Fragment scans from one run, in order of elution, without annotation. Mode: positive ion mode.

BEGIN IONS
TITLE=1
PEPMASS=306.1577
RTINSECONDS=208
54.9509 33
86.1026 33
104.9987 33
109.8990 33
126.8767 33
130.0801 67
132.0769 33
150.1908 33
159.0978 100
166.8206 33
174.0842 33
180.2061 33
189.0777 33
190.0588 67
192.1706 33
194.8686 29
196.1970 29
197.0306 29
198.1368 29
201.2528 29
204.0416 29
211.2120 29
211.7945 33
212.2345 29
216.8144 29
219.1133 29
219.9316 33
220.9624 33
225.2256 29
226.1715 29
237.1266 33
263.1228 33
280.7711 33
289.1477 33
299.2304 33
302.1450 33
END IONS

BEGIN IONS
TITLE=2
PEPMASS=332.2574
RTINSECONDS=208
53.9501 25
62.0827 25
72.0830 50
85.0353 25
93.0539 25
123.0545 25
132.0721 25
140.8908 25
154.1312 25
159.0287 100
168.7903 25
173.1380 25
212.1137 25
213.7995 21
214.9127 21
216.7730 21
216.9882 21
217.9748 21
219.0987 21
220.8350 21
237.2781 21
237.7416 21
240.0441 21
241.0555 21
241.1995 21
243.2029 25
244.9286 21
246.7929 21
267.8490 25
270.8729 25
272.8912 25
276.1278 25
279.1509 25
290.1930 25
296.2211 25
323.8071 25
END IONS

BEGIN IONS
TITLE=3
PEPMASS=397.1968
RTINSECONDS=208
100.0780 62
114.0930 25
129.1042 50
130.0641 12
136.0701 12
137.0506 100
139.9698 12
140.1378 12
147.9038 12
156.9002 12
173.1380 12
174.1454 12
180.9842 25
187.7756 12
194.1590 12
195.9176 12
201.0136 12
210.2165 12
210.9609 12
212.9414 12
214.9559 12
219.1112 12
227.1088 12
232.9168 12
241.0424 12
246.0605 12
249.2940 12
249.9424 12
250.0690 12
256.9721 62
296.2187 25
307.1588 12
312.3356 12
314.1788 12
329.1089 12
397.1956 25
END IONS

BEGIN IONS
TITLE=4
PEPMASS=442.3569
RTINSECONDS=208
129.0180 17
154.8474 17
158.0996 33
158.8975 17
159.0340 50
174.0453 100
174.9122 17
175.1223 33
179.8667 17
193.8615 17
203.0432 17
208.9327 33
210.8119 17
211.1385 17
213.7666 17
214.9539 17
221.2236 17
224.1934 17
225.2383 17
233.9775 17
241.9925 17
256.9766 67
257.9801 17
260.0882 33
265.0526 17
269.9600 17
286.1349 17
287.1867 17
288.2165 17
315.2009 33
334.9373 17
347.8264 17
349.9922 17
353.3418 17
427.1231 33
442.3510 83
END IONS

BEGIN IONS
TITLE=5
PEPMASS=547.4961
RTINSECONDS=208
67.9291 50
85.8850 50
108.1236 50
126.0596 50
141.9906 50
157.1891 50
165.9359 50
169.0844 50
173.9081 50
176.9197 50
180.9596 50
223.0837 50
227.9377 50
299.9334 50
317.3328 50
326.9276 50
335.9308 50
346.3654 100
358.1369 50
358.8979 50
369.1296 50
369.7050 50
379.7187 50
391.0715 50
400.8114 50
402.4787 50
407.1102 50
418.8279 50
421.0397 50
425.8809 50
437.3551 50
441.2226 50
442.3658 50
445.9704 50
457.8457 50
460.9573 50
END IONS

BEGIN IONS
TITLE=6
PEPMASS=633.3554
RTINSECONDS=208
168.1100 25
176.8057 25
184.0753 75
188.1860 25
196.1734 25
200.1518 25
210.0311 25
221.1254 25
258.2262 25
269.7568 25
272.1952 25
282.0701 25
330.8296 25
336.8742 25
339.3810 25
351.0367 25
352.8058 25
356.1662 75
374.1852 50
453.4239 25
455.1103 25
455.2662 100
457.0311 25
459.1758 25
460.7883 25
467.2061 25
470.9347 25
473.2615 25
474.3352 25
489.7564 50
489.9897 25
490.8985 25
498.1334 25
502.5501 25
520.5466 25
547.4836 25
END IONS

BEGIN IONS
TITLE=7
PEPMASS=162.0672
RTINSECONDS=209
42.0378 17
43.0184 40
44.0523 20
44.9815 17
46.9933 20
53.9595 17
54.9155 17
56.0513 40
60.0870 40
61.0374 17
62.9272 17
68.0393 17
70.0690 17
72.0915 17
73.0144 80
73.8973 17
75.0288 20
80.0424 20
84.0456 20
87.0625 20
90.0380 40
96.1224 20
102.0589 20
103.0452 20
107.0624 60
116.0620 20
117.0482 20
130.0434 17
130.9633 17
131.1580 17
132.9036 17
133.8743 20
134.0727 100
137.1495 20
140.9827 20
144.0597 20
END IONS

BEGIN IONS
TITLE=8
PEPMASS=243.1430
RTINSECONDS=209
68.0405 7
71.0689 7
84.0456 100
86.0988 91
98.9775 26
100.9771 20
102.9710 13
113.0761 7
124.0294 7
130.0723 7
132.1061 7
134.0727 13
135.0786 7
142.0493 7
154.9385 7
155.8231 6
156.0548 13
159.9411 6
160.9807 6
161.0931 6
161.9611 6
162.0685 7
163.0827 7
164.1415 6
165.0972 7
166.9514 6
167.1185 6
169.0535 7
170.0784 6
177.1068 6
182.0864 7
202.9733 6
206.1390 6
207.1087 6
209.2256 7
226.0914 7
END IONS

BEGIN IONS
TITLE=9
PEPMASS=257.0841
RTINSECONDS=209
54.9895 2
71.9519 3
84.0482 2
98.9775 100
116.9919 2
130.9408 2
154.9385 6
172.9532 2
196.9479 4
212.1037 2
214.9623 5
243.9928 2
END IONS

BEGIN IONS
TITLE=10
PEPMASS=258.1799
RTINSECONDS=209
40.9793 3
53.0640 2
54.0070 2
54.9915 3
56.9651 3
59.0436 3
60.0827 6
69.0749 3
69.9620 3
71.9531 6
74.0073 6
85.0289 76
86.0988 3
97.0671 3
98.9775 100
99.9769 6
105.9153 3
112.9252 3
116.9904 3
128.9016 3
130.9360 3
132.0625 3
144.1035 3
154.9420 6
155.9179 3
157.0201 6
157.9107 3
172.1336 2
172.9532 6
189.7897 2
190.0299 2
193.7658 2
199.0996 3
203.0213 3
223.9895 3
240.0966 3
END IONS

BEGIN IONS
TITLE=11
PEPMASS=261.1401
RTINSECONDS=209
57.0733 7
60.0805 14
72.0807 7
85.0302 98
86.0336 28
98.9775 100
99.9839 28
102.0249 7
102.9725 14
110.8855 7
112.0249 7
123.0546 7
141.0445 14
155.1257 7
158.9207 7
163.0755 7
173.8730 7
175.9212 6
176.9479 6
177.8951 6
179.1250 6
179.9196 6
180.9050 6
181.0789 7
183.0720 7
184.1651 7
186.9774 6
192.1669 6
194.7707 6
196.0102 6
197.7653 6
197.9570 6
200.9381 6
224.8021 7
254.9443 7
261.1366 7
END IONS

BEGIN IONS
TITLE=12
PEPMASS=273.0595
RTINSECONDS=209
57.0723 33
75.0190 33
85.0302 67
97.0810 33
98.9747 67
104.0735 33
110.0185 33
118.0325 33
122.0869 33
146.9432 33
152.0620 67
154.9385 100
183.9229 33
186.1712 29
187.1773 29
190.9085 67
193.0876 29
193.9360 29
195.0944 29
196.1342 29
196.9124 33
202.1172 29
202.8712 29
203.1194 29
204.0559 29
205.0468 29
205.1817 29
206.0583 29
207.0480 33
212.9355 67
214.0073 33
228.0992 33
233.7800 33
251.9909 33
254.9353 33
256.0450 33
END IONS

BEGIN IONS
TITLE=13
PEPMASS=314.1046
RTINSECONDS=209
81.0350 2
91.0034 2
97.0297 38
103.0252 2
109.1020 2
113.0268 2
119.0393 4
136.0654 100
137.0507 89
138.9128 2
143.0259 2
143.9619 2
150.0549 2
152.0690 2
162.0667 2
164.0713 8
169.0389 2
176.0219 2
178.0807 8
179.0441 4
190.0783 2
214.9665 4
228.0715 2
246.7976 2
248.0864 2
251.2173 2
254.9421 4
257.2135 2
260.9913 2
261.1502 2
269.1089 2
272.2812 2
292.2245 2
299.6879 2
END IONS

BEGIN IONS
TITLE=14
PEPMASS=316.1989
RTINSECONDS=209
44.0514 50
46.0673 25
81.0704 25
85.9828 25
86.0988 50
95.0822 25
96.0507 25
97.0270 100
98.9845 25
99.9811 25
114.0570 50
136.0686 100
137.0458 100
154.9420 25
164.0533 25
165.0556 25
170.9041 25
172.9569 25
174.0732 25
196.9479 25
198.9688 25
212.1016 25
214.9644 50
229.7620 25
231.8544 21
232.9749 21
233.9305 50
235.7568 21
236.0719 25
238.0930 21
254.2335 25
256.9746 50
276.2729 25
285.1661 25
286.8869 25
287.0941 25
END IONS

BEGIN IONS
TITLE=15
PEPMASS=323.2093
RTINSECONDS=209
59.0512 3
73.0769 5
84.0829 3
98.9789 41
104.9945 5
126.9893 3
131.1194 3
152.9142 3
154.9350 3
176.0703 3
177.0956 3
194.9708 3
198.0559 3
209.9845 2
213.1304 2
218.9554 2
219.9026 2
220.9793 2
222.1298 3
223.7897 2
224.8148 3
231.0910 3
234.2723 2
235.1486 2
235.7460 2
235.8776 2
240.1402 2
240.9946 100
256.9769 3
259.0085 5
287.1965 3
288.0020 3
305.2090 3
306.1944 3
317.3657 3
323.2083 5
END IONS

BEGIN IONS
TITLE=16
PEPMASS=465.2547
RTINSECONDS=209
43.9777 50
65.9652 50
72.0807 50
98.9789 100
155.8284 50
166.0954 100
183.0910 50
199.1413 50
211.1183 100
229.1340 100
241.0055 100
266.2692 50
272.8636 43
272.9937 43
275.9856 43
277.2759 43
278.6982 43
280.1759 43
282.0302 43
314.0570 43
314.2090 50
320.1156 43
321.2884 43
322.7209 43
323.0087 43
324.6830 43
325.2885 43
326.3133 43
327.9935 43
328.1564 43
331.0933 50
344.0575 50
377.0974 50
379.9601 100
436.3979 50
465.2584 50
END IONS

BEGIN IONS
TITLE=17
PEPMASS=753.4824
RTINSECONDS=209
71.0891 50
167.8114 50
217.8007 50
327.1745 50
340.3658 50
340.6822 50
419.8615 50
509.6674 50
510.1783 43
514.0966 43
517.5822 43
519.8611 43
521.7566 43
523.0543 43
527.1281 43
528.6586 50
535.9802 43
537.7255 43
540.4240 43
541.5844 43
541.7218 43
542.0228 43
543.5387 43
544.7943 50
545.6870 43
554.6597 43
556.0706 43
556.4783 43
557.1548 43
561.0694 43
562.2784 50
625.5383 50
630.2608 50
649.9442 100
681.0559 50
719.2468 50
END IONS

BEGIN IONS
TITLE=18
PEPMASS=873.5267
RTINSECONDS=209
76.9312 33
80.8908 33
187.7989 33
238.9026 33
242.1064 33
249.0702 33
254.8344 33
279.9525 33
283.7203 33
320.3872 33
326.1610 33
402.9078 33
413.4872 33
423.1363 33
502.8373 33
535.7068 33
547.4907 100
555.9479 33
568.0048 29
570.6673 29
571.0199 29
576.5205 29
577.5063 33
582.6647 29
586.2900 29
586.9333 33
607.1794 33
631.3797 33
753.4910 67
775.6561 33
793.9156 33
811.7229 33
814.9052 33
823.4406 33
835.6931 33
855.4929 33
END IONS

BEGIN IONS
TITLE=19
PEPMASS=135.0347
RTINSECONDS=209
46.0539 43
48.8976 43
51.0162 43
53.0149 43
56.0618 43
57.9398 50
59.0523 43
65.0190 43
65.9995 43
67.0414 50
68.9617 43
70.0337 43
77.0446 43
80.0512 43
82.0630 43
83.0910 43
86.0010 43
88.0871 43
89.0340 43
91.0624 43
91.9052 50
94.0803 43
98.0527 43
101.0929 50
103.1066 43
107.0537 100
109.0448 43
110.8751 43
111.0439 43
111.9952 43
112.1380 43
114.8780 43
118.1195 43
119.1067 43
121.0811 43
126.0408 43
END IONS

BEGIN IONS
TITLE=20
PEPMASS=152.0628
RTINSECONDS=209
43.0295 5
55.0312 5
80.0236 2
82.0413 7
93.0106 3
107.0392 7
109.0521 3
110.0391 44
134.0516 3
135.0345 100
152.0620 12
END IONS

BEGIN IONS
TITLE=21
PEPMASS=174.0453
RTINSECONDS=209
55.0332 18
65.9858 6
69.0714 12
70.0690 6
72.0831 6
80.0261 12
82.0439 18
92.0346 6
97.0408 6
107.0362 12
108.0550 6
110.0406 62
121.0626 6
124.9121 5
126.0866 5
126.8816 5
128.1130 6
130.0690 30
132.0738 5
133.1257 5
134.0548 6
134.8745 5
135.0362 100
135.9146 5
136.8304 5
137.9043 5
140.1513 5
141.9338 5
145.0837 5
146.0723 5
150.9100 5
152.0603 24
153.8209 5
156.0741 5
157.0800 6
159.1369 5
END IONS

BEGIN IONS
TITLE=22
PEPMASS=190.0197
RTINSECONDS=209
41.0405 50
43.0203 43
43.9619 43
45.0353 43
54.9384 43
58.0650 50
60.0576 43
64.0773 43
65.9710 43
73.0600 43
75.9408 43
80.0726 50
86.9839 50
101.0463 50
118.0691 100
124.0763 43
125.0488 43
126.1497 50
127.0590 43
127.9778 43
130.0690 43
132.8729 43
133.0803 43
137.0491 43
137.9026 43
139.8387 50
141.0995 43
142.1448 43
144.1542 43
145.0532 43
147.0011 43
148.0099 50
151.8438 43
154.8947 43
157.9089 43
159.8380 43
END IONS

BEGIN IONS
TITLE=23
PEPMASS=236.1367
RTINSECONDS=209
65.0666 50
84.0791 50
84.9123 50
86.0949 50
87.0468 100
88.9293 50
98.9789 50
114.8720 50
118.0661 50
120.0858 100
124.1061 50
136.1227 50
145.0295 43
146.1198 43
147.0335 43
147.9142 43
148.1159 50
150.1255 43
151.1294 43
152.1591 43
153.8680 50
154.8633 43
155.1555 43
156.1303 43
157.8030 43
159.0908 50
160.0886 50
161.8056 43
162.0810 43
164.1109 43
177.1386 50
191.8904 43
192.0656 50
192.8513 43
193.1696 43
197.8088 43
END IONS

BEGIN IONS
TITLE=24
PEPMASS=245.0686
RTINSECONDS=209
41.0234 20
45.9281 17
52.9525 17
59.0609 20
69.0481 20
80.0537 40
86.0962 40
101.0082 20
102.0078 20
102.9710 100
108.0491 20
114.0420 60
123.0889 20
125.0771 20
128.9559 20
142.0376 100
162.9409 40
163.0450 17
165.8492 17
167.0023 17
168.0172 17
170.0344 40
172.0746 17
174.7934 17
174.9755 17
176.1282 17
178.8054 17
180.0950 17
183.9973 17
191.0017 17
192.1630 17
193.1051 17
194.9492 17
195.8371 17
197.1038 17
231.2150 20
END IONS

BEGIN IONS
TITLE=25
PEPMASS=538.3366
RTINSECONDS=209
75.0312 33
125.9430 33
147.0710 33
211.8213 33
223.0839 33
229.1319 33
256.9769 67
281.0776 33
282.0609 33
283.0602 67
300.3232 33
335.1897 33
336.1579 29
338.9879 29
339.3010 100
339.9485 29
343.0884 33
343.2160 29
353.3131 33
363.0851 29
366.7362 29
367.0942 29
383.1060 33
395.1764 33
398.2218 29
402.8514 29
403.8392 29
412.8730 33
414.9803 33
417.0527 100
456.8843 33
458.0777 33
477.6901 33
505.1184 33
518.9131 33
536.3609 67
END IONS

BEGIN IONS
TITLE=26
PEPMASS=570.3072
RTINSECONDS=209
79.0535 7
88.0409 7
121.0997 7
133.0884 7
215.7977 7
232.0663 7
281.0540 7
283.0721 7
339.3088 7
355.3686 6
357.3105 6
371.2336 7
374.6968 7
379.8204 7
384.0914 7
385.2904 100
412.0139 6
416.6510 6
417.0470 6
417.2680 6
419.2426 6
423.0322 6
423.3300 6
425.3246 6
428.3762 6
430.2777 6
432.9142 6
433.9060 6
434.2427 6
435.1247 6
438.2965 6
439.0471 6
452.3596 7
465.2402 7
510.1403 7
538.4329 14
END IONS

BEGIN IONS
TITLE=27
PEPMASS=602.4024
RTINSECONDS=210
87.8696 33
112.0249 67
113.9325 33
168.9001 33
176.0871 33
188.1033 33
195.1965 33
202.9552 33
226.7681 33
242.1173 33
265.0643 33
268.2404 67
268.9706 33
269.0881 33
272.1491 33
293.8364 33
301.0933 33
372.2091 33
382.2867 33
385.1387 33
385.2904 100
417.3484 100
428.4111 33
429.8056 33
433.3236 33
439.8367 33
448.2292 33
458.8600 33
469.0431 33
473.0480 33
476.9317 33
480.1813 33
481.0132 33
498.5731 33
500.9766 33
503.9567 33
END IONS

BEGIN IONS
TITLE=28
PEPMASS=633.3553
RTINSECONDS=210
56.0481 50
78.8873 50
104.0462 50
105.9355 50
132.1223 50
162.1758 50
184.0812 100
202.9052 50
208.9268 50
217.1251 50
221.0713 50
269.7802 50
274.1838 50
277.2455 50
285.1305 50
288.1666 50
293.7786 50
323.9844 50
338.9232 50
352.2572 50
356.1665 50
358.2383 50
371.9489 50
374.1883 50
385.0643 50
397.2184 50
455.2486 100
455.5396 50
461.5131 50
470.7704 50
470.9321 50
472.5193 50
473.2558 50
504.8405 50
529.8420 50
572.9660 100
END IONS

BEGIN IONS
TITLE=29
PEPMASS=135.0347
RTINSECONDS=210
43.0304 100
43.9116 43
49.0166 43
50.9911 43
55.0405 43
58.9076 43
59.9683 43
65.8842 50
66.0326 43
67.9188 43
68.9092 43
75.0811 43
77.0397 50
79.9230 43
80.0298 50
81.0502 50
84.0688 43
86.9983 43
87.8919 43
90.0833 43
90.8720 50
93.0160 43
95.0068 43
95.9998 43
99.1160 43
100.1104 43
100.9686 43
102.0248 43
105.0766 43
106.9127 43
107.0508 50
110.9358 43
112.0547 43
116.1422 43
126.0597 43
128.8697 43
END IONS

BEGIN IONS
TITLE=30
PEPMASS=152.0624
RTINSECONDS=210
43.0295 4
55.0301 6
80.0248 3
82.0426 5
107.0391 6
109.0536 4
110.0376 47
134.0483 3
135.0345 100
152.0620 12
END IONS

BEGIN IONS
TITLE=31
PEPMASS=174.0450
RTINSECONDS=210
40.9317 2
55.0395 2
67.0587 2
69.0224 2
69.9949 2
72.0545 2
80.0273 5
82.0375 2
93.0079 5
98.0388 2
109.0551 5
110.0362 32
111.0690 2
114.0555 2
115.0196 2
118.0660 5
119.0745 2
119.9733 2
121.0301 2
127.0700 2
128.1082 5
130.0674 12
134.0483 5
135.0329 100
135.9375 2
136.0948 2
143.9079 2
145.0803 2
145.9364 2
147.0846 2
147.9842 2
148.8523 2
151.0758 2
152.0620 12
157.0835 2
174.0454 2
END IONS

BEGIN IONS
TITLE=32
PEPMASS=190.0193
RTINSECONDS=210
40.0019 43
41.9303 43
46.9721 43
47.9723 43
49.0372 43
54.0080 43
56.0513 100
57.0330 43
58.0404 43
59.9498 43
62.0606 43
66.9896 43
87.0468 50
89.0075 50
98.9565 50
129.1139 50
132.9814 43
134.0174 43
143.0275 43
143.1553 43
143.8590 43
144.0883 43
145.0735 43
145.8990 43
147.0011 43
147.1596 43
147.8526 43
148.0868 43
152.1712 43
153.9429 43
154.0441 43
155.0732 43
156.0706 50
157.8295 43
161.0877 43
173.0493 50
END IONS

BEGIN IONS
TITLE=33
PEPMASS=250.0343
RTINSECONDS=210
46.0692 12
98.9831 61
99.0936 24
101.0661 24
131.0920 12
135.0361 24
145.0769 12
146.9994 37
152.0638 61
157.0958 10
157.9301 10
159.0926 10
162.0809 10
163.9398 10
164.1396 10
165.0321 10
166.8661 10
169.0188 10
172.0045 24
172.8774 10
172.9865 10
173.1048 10
174.1307 10
183.8943 10
184.9994 10
186.8025 12
190.0085 100
192.0013 12
192.2097 10
194.1318 10
196.0633 10
199.1690 12
204.1322 12
207.1612 12
208.0258 24
232.1690 12
END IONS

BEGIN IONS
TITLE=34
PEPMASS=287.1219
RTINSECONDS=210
59.0598 2
70.0666 2
74.0931 2
74.9338 2
107.0784 2
110.0376 2
115.8637 2
119.0438 2
122.0899 2
128.9591 4
135.0329 4
136.0653 100
152.0638 78
154.9332 2
163.0844 2
174.0509 2
184.9593 2
186.8986 2
190.0163 4
193.0055 2
198.1924 4
END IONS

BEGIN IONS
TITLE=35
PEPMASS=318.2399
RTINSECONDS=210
60.0827 23
81.0729 8
85.0289 100
97.1059 8
98.9775 16
136.0637 31
139.1150 16
144.1103 16
145.0549 8
147.0863 16
148.0937 8
149.0753 8
150.0567 8
152.0638 16
167.0876 16
172.9440 8
184.0544 8
210.8774 7
211.8683 7
214.9809 7
218.9658 7
228.0609 7
229.9239 7
231.7366 7
231.8907 7
232.9191 7
233.1765 7
234.9267 7
238.2969 7
239.2872 7
239.9115 7
241.0011 7
241.1473 8
256.9791 23
257.9668 8
318.2400 31
END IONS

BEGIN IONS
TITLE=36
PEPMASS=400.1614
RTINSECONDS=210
85.0380 20
98.9761 20
136.0653 100
183.8105 20
239.7961 17
240.9226 17
243.9599 17
247.7655 17
247.9491 17
248.1041 17
250.8811 17
251.2730 17
251.7946 17
256.9836 40
257.9826 20
258.1632 17
260.9232 17
261.7592 17
262.2847 17
263.7822 17
265.1123 17
265.8886 17
267.8331 17
268.1230 60
274.9919 17
275.9926 17
282.0042 20
294.9649 20
296.9522 20
298.9876 20
318.1924 20
325.8640 20
331.9709 20
364.6801 20
385.0559 20
392.4320 20
END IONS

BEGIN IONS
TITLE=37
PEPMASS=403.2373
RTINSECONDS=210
50.9982 6
112.9998 7
153.0601 7
194.9335 7
215.9669 7
252.1783 100
256.9723 7
259.9706 7
267.9781 6
269.0742 6
269.2357 6
269.9048 6
272.2650 6
273.8488 6
274.2745 6
274.6960 6
275.8502 6
279.7361 6
280.1805 6
280.9338 6
283.2990 6
286.7250 6
289.9012 6
290.7824 6
293.9978 6
304.8580 6
305.1403 6
307.7530 6
309.0092 6
309.1574 6
309.8027 6
311.3605 6
311.9957 6
313.1735 6
320.9207 7
323.9641 7
END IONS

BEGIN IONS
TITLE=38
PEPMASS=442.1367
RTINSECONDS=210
104.1093 13
159.0305 39
174.0398 100
191.0211 13
198.9707 13
246.0364 13
252.1961 13
256.9791 26
258.9677 13
284.0281 11
284.7438 11
284.9715 11
287.2036 11
291.0797 39
291.2235 11
293.9616 11
294.9142 11
295.7982 11
295.9601 11
297.0976 11
298.9487 11
299.9677 11
302.0353 11
307.9256 11
309.1327 11
309.2464 11
313.9125 11
341.0220 13
355.9702 13
357.0077 13
359.9186 13
364.8385 13
376.0800 13
424.8841 13
428.7195 13
442.1385 13
END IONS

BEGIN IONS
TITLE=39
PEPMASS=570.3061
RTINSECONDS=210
95.0863 6
115.0603 6
119.0914 6
174.0509 6
178.8617 6
185.1543 6
227.1873 6
256.9746 6
291.0916 6
333.1832 5
333.3243 5
340.2983 6
342.2221 5
347.9630 5
352.1701 5
355.1752 5
358.1850 5
359.0580 5
360.8871 5
362.7664 5
363.3020 5
385.2931 100
387.2459 5
389.7972 5
392.7606 5
396.0876 5
397.0531 5
398.2891 6
401.0677 5
402.8175 5
405.1733 5
406.6938 5
407.8567 5
408.1349 5
492.0392 6
509.7943 6
END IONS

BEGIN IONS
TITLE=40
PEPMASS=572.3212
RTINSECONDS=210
133.0949 10
201.1752 10
242.0517 20
260.0657 20
337.7392 10
345.2080 9
346.1382 9
347.7900 9
349.8426 9
350.3185 9
351.4215 9
353.7728 9
356.8776 9
360.3454 9
364.1221 9
365.8969 9
367.6760 9
369.0894 9
385.2959 50
386.1156 10
387.3040 100
391.4471 9
396.8907 9
398.1600 9
400.2688 10
402.1943 9
403.0714 9
407.2495 9
412.7559 9
418.9778 9
422.3849 9
424.7943 9
464.3887 10
469.0187 10
542.2877 10
570.5766 10
END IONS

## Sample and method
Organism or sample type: Homo sapiens
Acquired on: ABI Sciex 6600 TripleTOF
Preparation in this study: Cells extracted with acetonitrile:methanol:water 2:2:1 with labeled internal standards, homogenized, sonicated, dried, reconstituted in 50% acetonitrile; HILIC (BEH Amide) UPLC with TripleTOF 6600 IDA, positive mode.
Run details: strain: MCF-7; material: breast cancer cells; genotype: wild type; treatment: Wild-type; chromatography: Reversed phase; ACQUITY UPLC BEH Amide (100 x 2.1mm,1.7um)
Data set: Untargeted metabolomic profile in control and YEATS4 knockdown MCF-7 cells
